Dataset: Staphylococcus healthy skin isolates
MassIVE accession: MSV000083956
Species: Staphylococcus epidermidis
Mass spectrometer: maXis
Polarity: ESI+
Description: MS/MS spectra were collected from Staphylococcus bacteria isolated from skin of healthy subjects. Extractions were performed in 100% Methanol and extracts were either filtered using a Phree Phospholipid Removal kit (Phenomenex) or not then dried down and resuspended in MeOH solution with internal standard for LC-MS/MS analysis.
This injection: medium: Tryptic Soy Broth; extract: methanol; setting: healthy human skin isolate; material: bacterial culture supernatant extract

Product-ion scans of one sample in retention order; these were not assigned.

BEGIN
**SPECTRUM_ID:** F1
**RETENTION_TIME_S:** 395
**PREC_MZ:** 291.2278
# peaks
80.9508,102
188.1378,122
232.1223,118
291.2282,999
END

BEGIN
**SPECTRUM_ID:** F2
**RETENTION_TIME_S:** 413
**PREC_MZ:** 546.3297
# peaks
263.0430,474
319.1033,195
320.1127,163
375.1694,634
376.1660,213
431.2283,333
432.2159,83
432.2450,113
487.2971,999
488.3025,231
END

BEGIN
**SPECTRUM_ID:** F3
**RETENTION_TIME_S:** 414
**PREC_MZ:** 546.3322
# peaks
263.0508,363
319.0970,341
375.1699,825
376.1751,226
431.2362,222
487.2227,162
487.2906,999
488.3091,478
489.2756,171
489.3078,139
END

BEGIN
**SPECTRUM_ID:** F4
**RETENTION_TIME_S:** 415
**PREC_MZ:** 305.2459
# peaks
96.9218,120
111.1208,175
197.1220,165
211.0935,126
245.1285,81
246.0697,103
302.6966,61
305.2427,999
END

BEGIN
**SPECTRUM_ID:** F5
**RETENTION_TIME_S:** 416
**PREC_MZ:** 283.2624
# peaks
107.9665,112
153.1307,47
165.9307,101
195.1146,177
195.1704,199
267.2175,188
283.2585,999
END

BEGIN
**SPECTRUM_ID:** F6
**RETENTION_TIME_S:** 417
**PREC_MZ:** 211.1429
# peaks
86.0789,42
211.1427,999
END

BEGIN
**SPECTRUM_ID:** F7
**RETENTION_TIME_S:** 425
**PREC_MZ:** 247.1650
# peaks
124.0527,227
124.0839,999
242.0842,76
247.1674,258
END

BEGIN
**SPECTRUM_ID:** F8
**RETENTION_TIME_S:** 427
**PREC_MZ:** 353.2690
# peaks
99.0619,380
234.1136,420
245.2174,500
265.1944,430
313.1680,390
331.3136,779
332.2980,999
349.3002,739
351.2543,360
END

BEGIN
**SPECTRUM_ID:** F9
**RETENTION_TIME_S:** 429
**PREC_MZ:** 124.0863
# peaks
116.9710,116
124.0865,999
END

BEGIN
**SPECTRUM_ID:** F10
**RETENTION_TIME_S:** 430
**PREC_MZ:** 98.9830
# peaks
98.9844,999
99.4728,39
END

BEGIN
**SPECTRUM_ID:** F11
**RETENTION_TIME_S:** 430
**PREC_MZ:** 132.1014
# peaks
86.0743,233
86.0947,631
91.3800,176
132.0994,999
END

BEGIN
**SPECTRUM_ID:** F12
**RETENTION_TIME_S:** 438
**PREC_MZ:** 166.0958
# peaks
164.9260,162
166.0737,162
166.0972,999
166.1304,77
END

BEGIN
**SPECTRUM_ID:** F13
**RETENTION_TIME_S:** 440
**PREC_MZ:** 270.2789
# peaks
228.2322,192
270.2769,999
END

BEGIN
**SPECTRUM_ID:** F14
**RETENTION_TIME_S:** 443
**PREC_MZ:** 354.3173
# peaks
123.1165,237
143.0900,222
221.2219,215
319.2893,296
331.3013,644
332.2415,311
332.2906,326
336.3040,381
337.3361,240
354.3186,999
END

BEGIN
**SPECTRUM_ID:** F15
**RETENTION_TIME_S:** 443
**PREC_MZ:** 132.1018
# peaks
86.0952,315
90.9034,218
121.9654,130
132.0991,999
END

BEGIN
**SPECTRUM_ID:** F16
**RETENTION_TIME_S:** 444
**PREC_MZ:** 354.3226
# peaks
113.0824,135
125.1303,168
147.1130,154
175.1526,133
176.1599,156
184.1727,187
313.2881,152
319.2988,243
320.2764,128
331.2960,999
END

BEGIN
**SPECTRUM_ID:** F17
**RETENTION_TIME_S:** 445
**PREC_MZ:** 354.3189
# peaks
96.0167,303
114.0873,217
249.2215,222
295.1448,227
319.2896,323
325.0464,338
331.3025,999
332.3013,247
332.3523,237
354.3236,833
END

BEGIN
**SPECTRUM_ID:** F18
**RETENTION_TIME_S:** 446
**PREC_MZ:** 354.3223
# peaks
99.0627,253
131.0680,184
194.0889,207
294.2005,218
313.2957,264
315.3068,272
331.3030,605
332.3041,413
351.2906,241
354.3191,999
END

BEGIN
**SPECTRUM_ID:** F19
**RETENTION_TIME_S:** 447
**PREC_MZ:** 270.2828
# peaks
98.9855,200
153.9093,72
211.1427,168
230.1409,244
270.2802,999
END

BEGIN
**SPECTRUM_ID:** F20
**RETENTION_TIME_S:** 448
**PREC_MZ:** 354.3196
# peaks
89.0431,301
95.0145,308
97.0977,161
132.0904,200
141.0953,175
205.0818,183
313.2879,150
331.3047,999
333.2963,161
354.3146,469
END

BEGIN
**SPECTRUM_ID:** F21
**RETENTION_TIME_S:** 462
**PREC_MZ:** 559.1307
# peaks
156.8737,64
268.0009,61
299.0706,61
301.1320,74
304.1949,82
347.0208,77
371.1020,65
373.0759,105
373.1151,62
559.1252,999
END

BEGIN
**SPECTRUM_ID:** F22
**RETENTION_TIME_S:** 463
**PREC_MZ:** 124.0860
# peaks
115.9579,104
124.0855,999
END

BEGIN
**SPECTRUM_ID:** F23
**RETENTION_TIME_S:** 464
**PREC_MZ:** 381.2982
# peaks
279.1994,96
381.2993,999
END

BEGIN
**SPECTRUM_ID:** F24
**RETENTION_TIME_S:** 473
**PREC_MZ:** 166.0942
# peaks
120.0815,221
124.0885,47
126.0930,74
166.0956,999
END

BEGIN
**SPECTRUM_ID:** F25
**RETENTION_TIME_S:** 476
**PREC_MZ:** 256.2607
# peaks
122.1160,50
139.0873,91
140.8947,127
185.0701,146
190.0001,121
232.0354,113
238.2506,118
256.2594,999
END

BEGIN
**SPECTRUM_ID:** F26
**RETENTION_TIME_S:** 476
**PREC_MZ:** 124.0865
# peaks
123.0895,37
124.0857,999
END

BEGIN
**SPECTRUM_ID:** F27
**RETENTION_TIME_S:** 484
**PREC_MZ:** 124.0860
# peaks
123.0893,102
123.9686,89
124.0386,46
124.0514,36
124.0857,999
END

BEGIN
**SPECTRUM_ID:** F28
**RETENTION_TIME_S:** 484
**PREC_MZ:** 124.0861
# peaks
123.0962,50
123.9636,108
124.0858,999
END

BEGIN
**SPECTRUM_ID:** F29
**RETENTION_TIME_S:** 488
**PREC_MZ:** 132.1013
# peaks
86.0958,999
103.9539,96
121.9648,291
132.0995,788
END

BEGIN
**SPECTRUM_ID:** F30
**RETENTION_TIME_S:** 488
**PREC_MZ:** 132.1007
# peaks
86.0974,791
87.0960,329
121.9642,208
123.9676,145
132.0991,999
END

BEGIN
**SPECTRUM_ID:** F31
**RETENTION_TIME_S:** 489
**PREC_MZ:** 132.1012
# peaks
86.0966,518
87.1010,171
121.9679,324
132.1035,999
END

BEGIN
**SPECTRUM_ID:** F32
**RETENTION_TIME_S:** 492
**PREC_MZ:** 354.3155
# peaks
117.0665,298
129.0755,337
131.0891,623
139.1396,169
222.0439,532
291.1556,506
293.1131,818
331.3044,856
332.3156,545
351.2771,999
END

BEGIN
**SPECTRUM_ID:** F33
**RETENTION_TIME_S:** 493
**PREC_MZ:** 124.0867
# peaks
123.9640,36
124.0677,155
124.0867,999
124.1179,19
END

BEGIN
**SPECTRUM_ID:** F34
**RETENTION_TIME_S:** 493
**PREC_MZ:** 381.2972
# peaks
83.0682,41
195.1066,41
284.8127,27
296.9651,21
363.1901,15
378.0697,11
379.1921,28
379.2388,23
379.7694,9
381.2957,999
END

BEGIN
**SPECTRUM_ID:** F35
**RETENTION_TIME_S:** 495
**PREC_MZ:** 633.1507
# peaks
171.0555,70
254.8191,82
355.0588,88
360.0223,91
371.0167,85
371.1028,123
373.0935,73
447.1042,111
631.3687,94
633.1484,999
END

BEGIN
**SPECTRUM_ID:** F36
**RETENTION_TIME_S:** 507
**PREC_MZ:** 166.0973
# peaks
120.0830,199
166.0956,999
END

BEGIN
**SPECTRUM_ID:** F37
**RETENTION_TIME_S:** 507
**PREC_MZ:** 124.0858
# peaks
83.0580,45
106.0729,36
124.0848,999
END

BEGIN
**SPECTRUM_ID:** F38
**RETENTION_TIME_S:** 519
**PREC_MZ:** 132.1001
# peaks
86.0955,560
121.9630,166
132.0990,999
END

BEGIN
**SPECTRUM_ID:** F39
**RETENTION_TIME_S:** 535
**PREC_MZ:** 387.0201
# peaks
183.0418,336
190.9025,799
197.0636,554
219.1083,999
220.1138,354
326.2704,345
329.1275,291
340.3427,372
342.1697,200
385.2978,581
END

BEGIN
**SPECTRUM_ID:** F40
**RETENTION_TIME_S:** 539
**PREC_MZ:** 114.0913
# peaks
114.0905,999
114.2381,53
END

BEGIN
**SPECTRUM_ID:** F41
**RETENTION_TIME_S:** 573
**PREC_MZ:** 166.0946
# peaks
120.0814,151
124.0750,87
166.0950,999
END

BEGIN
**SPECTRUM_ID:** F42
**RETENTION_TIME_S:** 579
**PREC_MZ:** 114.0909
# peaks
111.1924,81
114.0898,999
END

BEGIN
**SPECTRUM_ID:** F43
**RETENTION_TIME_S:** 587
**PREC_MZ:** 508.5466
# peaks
209.0756,396
253.2662,693
254.2338,817
255.2554,405
256.2465,999
281.2740,562
282.2745,446
283.2888,396
301.1086,504
422.3542,619
END

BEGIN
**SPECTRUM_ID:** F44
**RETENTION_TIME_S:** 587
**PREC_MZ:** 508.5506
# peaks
251.1388,546
254.2606,626
256.2552,453
281.2911,618
282.2766,999
283.1661,482
295.0553,402
335.2148,496
375.1061,395
390.2648,446
END

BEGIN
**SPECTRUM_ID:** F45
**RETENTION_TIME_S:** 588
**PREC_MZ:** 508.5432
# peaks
113.1335,35
183.2145,55
228.2126,24
256.2561,29
281.9847,38
282.2430,27
282.2748,25
325.0605,28
329.1383,26
508.5475,999
END

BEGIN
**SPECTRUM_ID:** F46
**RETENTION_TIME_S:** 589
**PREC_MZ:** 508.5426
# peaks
113.1275,33
152.0517,26
233.1424,26
254.2338,35
255.2476,29
256.2623,41
257.2715,26
284.2994,34
296.9941,30
508.5432,999
END

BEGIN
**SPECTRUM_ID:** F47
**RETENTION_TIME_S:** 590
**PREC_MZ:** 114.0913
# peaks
114.0568,120
114.0936,999
114.2043,30
END

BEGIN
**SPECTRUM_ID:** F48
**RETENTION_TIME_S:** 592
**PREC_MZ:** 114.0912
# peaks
114.0486,135
114.0910,999
END

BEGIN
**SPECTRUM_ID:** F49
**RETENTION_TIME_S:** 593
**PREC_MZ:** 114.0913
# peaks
113.1059,109
114.0912,999
114.2610,36
END

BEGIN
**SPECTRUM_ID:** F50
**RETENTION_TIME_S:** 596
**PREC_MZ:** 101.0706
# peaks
95.9590,49
101.0702,999
END

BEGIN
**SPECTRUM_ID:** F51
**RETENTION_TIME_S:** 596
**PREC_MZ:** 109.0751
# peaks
98.9514,361
109.0753,999
END

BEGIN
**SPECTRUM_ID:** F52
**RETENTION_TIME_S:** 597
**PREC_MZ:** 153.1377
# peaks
91.9931,113
107.9402,121
107.9592,108
109.9595,134
110.0738,145
112.9352,163
115.9637,256
142.9569,42
147.0204,198
153.1395,999
END
